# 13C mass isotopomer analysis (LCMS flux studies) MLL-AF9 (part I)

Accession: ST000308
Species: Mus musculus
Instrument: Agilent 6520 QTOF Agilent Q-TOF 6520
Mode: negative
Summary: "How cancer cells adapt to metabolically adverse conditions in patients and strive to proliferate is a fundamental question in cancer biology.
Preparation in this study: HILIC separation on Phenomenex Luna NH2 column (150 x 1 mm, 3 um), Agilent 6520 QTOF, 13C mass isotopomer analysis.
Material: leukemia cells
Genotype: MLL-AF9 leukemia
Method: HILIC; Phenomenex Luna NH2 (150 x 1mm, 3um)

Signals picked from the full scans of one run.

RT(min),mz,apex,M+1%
8.44,959.568,7.2e3,53
8.46,758.497,3.1e4,46
8.47,187.041,2.6e4,-
8.49,309.081,5.2e3,-
8.74,739.512,6.2e3,-
8.84,524.298,2.7e4,28
8.86,145.061,5.9e5,6
8.86,779.555,1.6e4,-
8.87,127.051,4.7e4,-
8.87,780.550,1.6e4,-
8.91,325.032,1.2e4,-
8.91,203.020,8.2e3,-
8.92,327.031,5.5e3,-
8.94,804.567,1.0e4,-
8.94,746.514,5.7e3,-
8.96,778.552,3.5e4,-
8.96,781.552,6.8e3,-
9.11,218.102,1.6e4,14
9.14,764.534,6.0e3,-
9.16,212.023,6.2e3,-
9.16,806.564,5.5e3,-
9.17,839.400,5.7e3,30
9.22,673.480,8.5e3,44
9.24,647.464,1.3e4,44
9.24,367.243,8.2e3,-
9.31,834.529,1.1e4,-
9.32,619.433,5.1e3,46
9.34,762.563,5.3e3,-
9.37,128.034,1.5e5,-
9.37,838.398,1.2e4,-
9.49,129.038,1.0e4,-
9.51,996.010,1.2e4,21
9.51,805.984,6.6e3,-
9.56,113.035,2.4e4,-
9.57,131.045,1.2e5,6
9.57,114.020,1.5e4,-
9.66,192.032,1.1e4,-
9.69,714.507,1.3e4,-
9.69,146.047,5.2e3,-
9.77,715.511,6.6e3,-
